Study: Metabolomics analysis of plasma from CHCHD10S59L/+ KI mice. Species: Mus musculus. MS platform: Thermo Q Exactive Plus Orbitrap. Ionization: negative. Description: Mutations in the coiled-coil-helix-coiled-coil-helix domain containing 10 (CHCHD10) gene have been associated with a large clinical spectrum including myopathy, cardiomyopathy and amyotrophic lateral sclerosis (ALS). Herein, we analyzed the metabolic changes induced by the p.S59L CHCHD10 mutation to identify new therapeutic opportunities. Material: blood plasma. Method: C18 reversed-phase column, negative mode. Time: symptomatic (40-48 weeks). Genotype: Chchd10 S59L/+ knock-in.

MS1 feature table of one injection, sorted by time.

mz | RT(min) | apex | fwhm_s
203.128 | 9.82 | 5.1e5 | 4
295.167 | 9.82 | 6.5e5 | 3
525.228 | 9.82 | 3.9e5 | 2
307.078 | 9.82 | 2.6e5 | 4
301.061 | 9.82 | 2.2e5 | 4
373.190 | 9.83 | 1.1e6 | 3
400.209 | 9.83 | 3.0e5 | 4
177.956 | 9.83 | 2.3e5 | 55
135.008 | 9.83 | 1.8e5 | 10
451.207 | 9.83 | 3.0e5 | 4
280.117 | 9.83 | 2.4e5 | 3
109.028 | 9.84 | 3.1e5 | 13
152.034 | 9.85 | 3.1e5 | 4
336.144 | 9.85 | 2.6e5 | 3
460.213 | 9.86 | 8.5e5 | 3
265.106 | 9.86 | 7.5e5 | 4
165.978 | 9.86 | 2.7e5 | 23
279.085 | 9.86 | 1.7e5 | 3
333.094 | 9.86 | 1.7e5 | 4
252.070 | 9.86 | 4.8e5 | 3
194.045 | 9.86 | 3.0e5 | 3
331.180 | 9.86 | 2.2e5 | 3
433.114 | 9.86 | 2.1e5 | 3
427.155 | 9.87 | 1.8e5 | 3
359.126 | 9.87 | 9.5e5 | 3
211.097 | 9.87 | 8.4e5 | 4
426.204 | 9.88 | 3.8e5 | 3
248.986 | 9.88 | 1.9e5 | 3
173.118 | 9.88 | 7.2e5 | 3
372.193 | 9.88 | 2.3e5 | 4
381.107 | 9.88 | 2.0e5 | 3
255.135 | 9.88 | 2.0e5 | 9
253.016 | 9.89 | 1.8e5 | 5
309.116 | 9.90 | 3.2e5 | 5
473.197 | 9.90 | 2.0e5 | 3
387.251 | 9.91 | 7.7e5 | 3
134.060 | 9.91 | 5.6e5 | 3
178.050 | 9.91 | 4.6e5 | 4
227.129 | 9.91 | 3.1e5 | 4
460.319 | 9.91 | 1.8e5 | 4
200.129 | 9.91 | 2.0e5 | 5
376.100 | 9.92 | 4.2e5 | 4
118.926 | 9.92 | 3.1e5 | 3
340.050 | 9.92 | 2.1e5 | 5
297.135 | 9.92 | 4.1e5 | 4
196.134 | 9.92 | 3.7e5 | 5
215.092 | 9.93 | 2.7e5 | 7
259.119 | 9.94 | 4.1e5 | 5
399.251 | 9.95 | 2.3e5 | 4
296.148 | 9.95 | 1.8e5 | 4
299.198 | 9.96 | 7.4e5 | 4
273.154 | 9.96 | 5.7e5 | 7
386.239 | 9.96 | 3.8e5 | 8
443.288 | 9.96 | 3.2e5 | 11
245.103 | 9.96 | 4.8e5 | 4
255.114 | 9.96 | 4.4e5 | 3
199.097 | 9.96 | 4.0e5 | 5
118.926 | 9.96 | 3.3e5 | 3
153.055 | 9.96 | 2.9e5 | 3
471.181 | 9.96 | 2.7e5 | 7
254.101 | 9.96 | 2.6e5 | 3
168.139 | 9.96 | 2.3e5 | 7
331.131 | 9.96 | 2.1e5 | 3
185.081 | 9.97 | 1.0e6 | 3
341.209 | 9.97 | 6.7e5 | 3
253.070 | 9.97 | 4.6e5 | 3
357.240 | 9.97 | 4.0e5 | 4
375.206 | 9.97 | 1.9e5 | 6
257.140 | 9.97 | 4.4e5 | 6
155.071 | 9.97 | 2.7e5 | 3
280.117 | 9.97 | 2.6e5 | 3
494.217 | 9.97 | 2.0e5 | 3
167.107 | 9.97 | 2.0e5 | 4
375.167 | 9.98 | 8.8e5 | 3
339.229 | 9.98 | 2.0e5 | 6
271.119 | 9.98 | 1.9e5 | 7
343.224 | 9.98 | 2.0e5 | 3
340.138 | 9.99 | 4.7e5 | 8
258.171 | 10.00 | 1.9e5 | 3
273.171 | 10.01 | 4.2e5 | 3
395.256 | 10.01 | 8.3e5 | 4
225.113 | 10.02 | 7.9e5 | 4
333.183 | 10.02 | 5.5e5 | 3
360.240 | 10.03 | 3.8e5 | 4
231.124 | 10.05 | 3.8e5 | 7
197.118 | 10.05 | 2.0e5 | 4
236.127 | 10.06 | 2.8e5 | 3
314.071 | 10.06 | 2.1e5 | 3
178.050 | 10.06 | 6.9e5 | 3
350.120 | 10.06 | 5.9e5 | 3
344.103 | 10.06 | 2.4e5 | 4
475.183 | 10.06 | 2.4e5 | 3
272.104 | 10.06 | 2.3e5 | 3
446.303 | 10.06 | 1.7e5 | 3
134.060 | 10.07 | 5.8e5 | 3
118.926 | 10.07 | 3.5e5 | 6
418.108 | 10.07 | 2.1e5 | 3
157.011 | 10.07 | 2.7e5 | 40
193.035 | 10.08 | 5.8e5 | 4
417.261 | 10.08 | 4.0e5 | 15
335.024 | 10.08 | 2.3e5 | 6
169.086 | 10.08 | 2.3e5 | 5
373.187 | 10.08 | 2.0e5 | 3
227.090 | 10.09 | 8.6e5 | 3
200.092 | 10.09 | 2.3e5 | 8
275.151 | 10.09 | 5.0e5 | 5
401.157 | 10.09 | 2.3e5 | 3
118.926 | 10.09 | 3.1e5 | 2
245.103 | 10.10 | 4.8e5 | 3
285.135 | 10.12 | 6.9e5 | 3
345.195 | 10.12 | 6.2e5 | 3
441.171 | 10.12 | 5.6e5 | 3
146.960 | 10.13 | 5.3e5 | 25
229.108 | 10.13 | 1.8e5 | 4
259.119 | 10.13 | 3.7e5 | 5
257.140 | 10.13 | 5.3e5 | 5
462.229 | 10.13 | 3.5e5 | 10
270.172 | 10.14 | 3.5e5 | 4
623.419 | 10.15 | 2.5e5 | 3
476.244 | 10.15 | 1.8e5 | 10
282.172 | 10.17 | 2.4e5 | 4
428.227 | 10.17 | 2.3e5 | 4
221.058 | 10.18 | 2.4e5 | 4
332.151 | 10.18 | 2.3e5 | 4
185.081 | 10.18 | 1.8e5 | 7
241.108 | 10.20 | 5.4e5 | 8
325.214 | 10.21 | 5.5e5 | 4
316.213 | 10.21 | 2.1e5 | 3
291.122 | 10.22 | 5.6e5 | 4
589.434 | 10.22 | 2.3e5 | 3
211.097 | 10.22 | 2.1e5 | 8
311.151 | 10.22 | 2.1e5 | 4
349.177 | 10.22 | 1.8e5 | 3
245.140 | 10.22 | 7.0e5 | 3
346.199 | 10.22 | 3.4e5 | 3
384.936 | 10.23 | 2.9e5 | 23
75.007 | 10.23 | 6.3e5 | 82
118.926 | 10.23 | 3.6e5 | 5
444.218 | 10.24 | 9.0e5 | 3
90.932 | 10.24 | 2.3e5 | 38
446.906 | 10.24 | 2.0e5 | 29
259.155 | 10.24 | 2.7e5 | 4
192.928 | 10.24 | 2.4e5 | 37
310.932 | 10.25 | 7.3e5 | 35
285.135 | 10.25 | 5.7e5 | 4
239.090 | 10.25 | 3.1e5 | 3
288.161 | 10.25 | 4.6e5 | 3
228.124 | 10.26 | 1.8e5 | 14
269.046 | 10.27 | 4.3e5 | 4
273.171 | 10.28 | 1.8e5 | 4
168.989 | 10.28 | 1.8e5 | 12
423.212 | 10.28 | 4.7e5 | 4
284.104 | 10.28 | 4.2e5 | 3
313.177 | 10.28 | 4.1e5 | 8
295.117 | 10.28 | 3.2e5 | 3
362.120 | 10.29 | 1.2e6 | 3
309.219 | 10.29 | 1.0e6 | 4
117.918 | 10.29 | 6.5e5 | 34
313.120 | 10.29 | 5.3e5 | 4
430.108 | 10.29 | 4.7e5 | 3
248.127 | 10.29 | 4.2e5 | 3
118.926 | 10.29 | 4.0e5 | 3
475.280 | 10.29 | 3.4e5 | 2
310.098 | 10.29 | 3.0e5 | 3
472.230 | 10.29 | 2.8e5 | 2
199.097 | 10.29 | 1.9e5 | 4
447.199 | 10.29 | 1.8e5 | 3
281.054 | 10.29 | 1.8e5 | 3
326.071 | 10.29 | 5.4e5 | 3
139.112 | 10.29 | 4.9e5 | 4
372.214 | 10.29 | 3.9e5 | 4
450.248 | 10.29 | 3.0e5 | 3
128.949 | 10.29 | 3.0e5 | 8
424.091 | 10.29 | 2.3e5 | 4
425.217 | 10.29 | 2.2e5 | 3
115.039 | 10.29 | 1.8e5 | 10
183.102 | 10.30 | 6.8e5 | 4
285.066 | 10.30 | 6.3e5 | 4
359.071 | 10.30 | 4.8e5 | 4
356.103 | 10.30 | 4.4e5 | 3
323.021 | 10.30 | 2.0e5 | 4
100.925 | 10.30 | 2.4e5 | 36
292.086 | 10.31 | 2.1e5 | 4
258.171 | 10.31 | 1.7e5 | 6
427.058 | 10.31 | 1.7e5 | 4
413.266 | 10.32 | 4.0e5 | 4
353.054 | 10.32 | 3.4e5 | 4
329.161 | 10.32 | 1.9e5 | 9
299.112 | 10.32 | 1.8e5 | 5
321.182 | 10.32 | 2.4e5 | 3
231.124 | 10.33 | 1.1e6 | 9
371.256 | 10.33 | 9.0e5 | 3
118.926 | 10.33 | 3.5e5 | 1
419.186 | 10.33 | 2.8e5 | 4
241.106 | 10.34 | 3.1e5 | 3
253.145 | 10.34 | 3.1e5 | 4
291.122 | 10.35 | 5.5e5 | 4
334.011 | 10.35 | 4.4e5 | 6
460.319 | 10.35 | 2.7e5 | 3
389.182 | 10.36 | 2.5e5 | 8
118.926 | 10.36 | 3.5e5 | 2
440.277 | 10.37 | 3.1e5 | 3
257.140 | 10.37 | 4.0e5 | 5
166.087 | 10.37 | 3.3e5 | 3
355.083 | 10.37 | 5.0e5 | 3
309.086 | 10.37 | 4.0e5 | 3
325.156 | 10.37 | 1.9e5 | 3
609.214 | 10.38 | 1.1e6 | 2
419.059 | 10.38 | 4.2e5 | 3
182.118 | 10.38 | 4.2e5 | 3
157.086 | 10.38 | 3.6e5 | 4
325.050 | 10.38 | 3.2e5 | 3
371.055 | 10.38 | 2.1e5 | 4
627.172 | 10.38 | 2.0e5 | 3
375.051 | 10.38 | 1.8e5 | 4
239.903 | 10.38 | 1.7e5 | 9
226.122 | 10.38 | 1.0e6 | 3
531.198 | 10.38 | 8.4e5 | 3
497.075 | 10.38 | 4.9e5 | 4
603.197 | 10.38 | 4.0e5 | 3
557.201 | 10.38 | 3.5e5 | 3
425.266 | 10.38 | 3.1e5 | 3
117.018 | 10.38 | 2.4e5 | 7
613.157 | 10.38 | 2.1e5 | 2
553.183 | 10.38 | 2.0e5 | 2
439.043 | 10.38 | 1.9e5 | 3
357.240 | 10.39 | 8.7e5 | 3
367.224 | 10.39 | 4.7e5 | 4
283.083 | 10.39 | 3.5e5 | 3
433.030 | 10.39 | 2.6e5 | 6
153.029 | 10.39 | 2.2e5 | 3
565.062 | 10.39 | 2.1e5 | 4
385.224 | 10.39 | 1.9e5 | 8
145.050 | 10.39 | 7.8e5 | 20
351.071 | 10.39 | 3.7e5 | 5
118.926 | 10.39 | 3.6e5 | 4
271.155 | 10.39 | 3.5e5 | 7
433.293 | 10.39 | 3.3e5 | 3
405.207 | 10.39 | 2.9e5 | 4
324.143 | 10.39 | 2.8e5 | 5
237.080 | 10.39 | 2.1e5 | 13
357.193 | 10.39 | 1.8e5 | 3
491.058 | 10.40 | 8.0e5 | 5
207.012 | 10.40 | 5.8e5 | 12
671.185 | 10.40 | 4.6e5 | 3
207.051 | 10.40 | 4.2e5 | 242
373.056 | 10.40 | 4.1e5 | 5
401.266 | 10.40 | 3.0e5 | 4
447.046 | 10.40 | 2.3e5 | 3
677.202 | 10.40 | 2.2e5 | 3
409.235 | 10.40 | 2.1e5 | 2
370.224 | 10.40 | 3.6e5 | 5
496.100 | 10.40 | 2.9e5 | 2
441.043 | 10.40 | 1.9e5 | 5
242.140 | 10.41 | 5.3e5 | 20
253.106 | 10.41 | 1.8e5 | 3
273.135 | 10.41 | 7.2e5 | 4
363.105 | 10.41 | 1.9e5 | 5
259.055 | 10.41 | 4.2e5 | 2
244.119 | 10.42 | 2.9e5 | 4
273.171 | 10.42 | 2.2e5 | 4
363.019 | 10.43 | 4.3e5 | 6
242.176 | 10.43 | 4.3e5 | 3
141.091 | 10.43 | 3.0e5 | 4
254.140 | 10.44 | 2.0e5 | 5
245.140 | 10.45 | 9.8e5 | 3
268.117 | 10.45 | 5.1e5 | 3
414.097 | 10.45 | 4.9e5 | 4
259.119 | 10.45 | 4.5e5 | 4
158.118 | 10.45 | 1.8e5 | 3
323.109 | 10.46 | 2.5e5 | 4
255.122 | 10.46 | 5.5e5 | 4
365.198 | 10.47 | 2.8e5 | 5
239.048 | 10.47 | 2.7e5 | 3
485.197 | 10.47 | 2.3e5 | 5
299.150 | 10.48 | 4.4e5 | 3
609.317 | 10.48 | 4.0e5 | 4
118.926 | 10.49 | 3.5e5 | 5
211.097 | 10.49 | 2.1e5 | 5
385.235 | 10.49 | 3.3e5 | 4
389.222 | 10.49 | 2.4e5 | 4
359.256 | 10.50 | 1.7e5 | 4
475.205 | 10.50 | 4.0e5 | 3
313.120 | 10.50 | 3.0e5 | 4
239.077 | 10.50 | 2.3e5 | 19
253.099 | 10.51 | 2.5e5 | 3
289.166 | 10.52 | 2.8e5 | 4
335.172 | 10.52 | 2.2e5 | 2
197.118 | 10.52 | 4.1e5 | 5
301.039 | 10.53 | 2.1e5 | 3
261.171 | 10.53 | 8.0e5 | 3
497.197 | 10.53 | 1.8e5 | 3
411.251 | 10.54 | 3.4e5 | 8
214.145 | 10.54 | 3.7e5 | 3
266.989 | 10.54 | 2.4e5 | 4
442.202 | 10.55 | 2.6e5 | 4
211.134 | 10.55 | 2.0e5 | 4
325.166 | 10.55 | 1.8e5 | 6
411.158 | 10.55 | 2.8e5 | 2
364.136 | 10.55 | 2.7e5 | 5
296.148 | 10.56 | 1.2e6 | 3
179.107 | 10.56 | 4.6e5 | 3
372.239 | 10.56 | 3.0e5 | 4
257.140 | 10.56 | 4.4e5 | 6
272.151 | 10.57 | 2.3e5 | 4
301.123 | 10.57 | 2.3e5 | 5
223.097 | 10.57 | 2.1e5 | 4
213.113 | 10.57 | 6.1e5 | 4
403.198 | 10.57 | 2.3e5 | 5
170.118 | 10.58 | 1.7e5 | 9
114.933 | 10.58 | 8.0e5 | 62
453.191 | 10.59 | 2.9e5 | 5
366.241 | 10.59 | 2.3e5 | 2
117.918 | 10.59 | 1.0e6 | 18
132.922 | 10.59 | 9.6e5 | 95
441.171 | 10.59 | 8.3e5 | 3
413.267 | 10.59 | 6.9e5 | 3
217.017 | 10.59 | 6.9e5 | 5
305.137 | 10.59 | 5.8e5 | 3
164.926 | 10.59 | 5.7e5 | 210
118.926 | 10.59 | 4.7e5 | 4
214.108 | 10.59 | 4.7e5 | 7
153.018 | 10.59 | 4.1e5 | 7
273.135 | 10.59 | 3.9e5 | 4
169.086 | 10.59 | 2.9e5 | 3
104.953 | 10.59 | 2.9e5 | 29
548.371 | 10.59 | 2.8e5 | 5
514.894 | 10.59 | 2.7e5 | 11
110.975 | 10.59 | 2.7e5 | 5
680.304 | 10.59 | 1.8e5 | 8
589.390 | 10.59 | 9.6e5 | 3
159.102 | 10.59 | 7.3e5 | 9
682.320 | 10.59 | 6.7e5 | 7
128.949 | 10.59 | 6.6e5 | 6
750.307 | 10.59 | 2.8e5 | 3
473.303 | 10.59 | 1.7e5 | 2
100.932 | 10.60 | 6.2e5 | 1
245.013 | 10.60 | 3.7e5 | 6
61.987 | 10.60 | 3.6e5 | 4
225.113 | 10.60 | 3.1e5 | 6
327.193 | 10.60 | 1.9e5 | 6
415.282 | 10.60 | 2.2e5 | 4
117.924 | 10.61 | 3.5e5 | 12
616.338 | 10.61 | 3.4e5 | 7
613.320 | 10.61 | 3.2e5 | 8
503.214 | 10.61 | 2.5e5 | 4
467.313 | 10.61 | 2.1e5 | 4
146.960 | 10.61 | 6.7e5 | 40
102.956 | 10.61 | 6.6e5 | 204
132.941 | 10.61 | 3.5e5 | 6
259.119 | 10.61 | 2.0e5 | 5
157.011 | 10.62 | 3.5e5 | 34
185.081 | 10.62 | 3.2e5 | 4
132.867 | 10.62 | 2.5e5 | 18
208.061 | 10.62 | 5.1e5 | 4
126.904 | 10.62 | 2.2e5 | 5
141.091 | 10.62 | 1.8e5 | 4
407.217 | 10.63 | 3.8e5 | 3
326.234 | 10.63 | 4.2e5 | 3
254.140 | 10.63 | 2.4e5 | 5
308.224 | 10.63 | 2.0e5 | 3
164.071 | 10.64 | 3.2e5 | 3
257.176 | 10.64 | 1.9e5 | 4
313.166 | 10.64 | 1.8e5 | 6
388.235 | 10.64 | 4.4e5 | 8
61.987 | 10.64 | 3.2e5 | 20
299.150 | 10.64 | 3.1e5 | 4
199.133 | 10.64 | 2.4e5 | 4
111.019 | 10.65 | 2.1e5 | 17
268.117 | 10.65 | 3.4e5 | 3
101.023 | 10.65 | 3.0e5 | 97
255.160 | 10.66 | 2.1e5 | 6
537.221 | 10.67 | 1.9e5 | 5
341.245 | 10.67 | 2.4e5 | 3
259.155 | 10.67 | 2.3e5 | 4
90.932 | 10.68 | 2.7e5 | 35
309.133 | 10.69 | 6.4e5 | 4
346.235 | 10.69 | 3.7e5 | 4
538.350 | 10.70 | 2.0e5 | 3
316.213 | 10.70 | 1.9e5 | 3
225.074 | 10.71 | 6.3e5 | 3
373.243 | 10.71 | 3.6e5 | 8
305.062 | 10.71 | 3.1e5 | 3
299.045 | 10.71 | 2.1e5 | 3
367.213 | 10.72 | 3.0e5 | 7
364.227 | 10.72 | 2.3e5 | 7
280.967 | 10.72 | 2.2e5 | 6
185.118 | 10.73 | 1.9e5 | 3
241.145 | 10.73 | 6.7e5 | 6
118.926 | 10.73 | 3.5e5 | 6
211.058 | 10.74 | 6.6e5 | 9
241.106 | 10.74 | 3.2e5 | 4
448.948 | 10.74 | 2.4e5 | 3
348.954 | 10.74 | 2.1e5 | 5
278.107 | 10.74 | 1.7e5 | 5
207.102 | 10.74 | 2.6e5 | 3
283.156 | 10.76 | 1.2e6 | 4
253.145 | 10.76 | 5.0e5 | 3
285.171 | 10.76 | 3.1e5 | 4
305.137 | 10.76 | 3.0e5 | 4
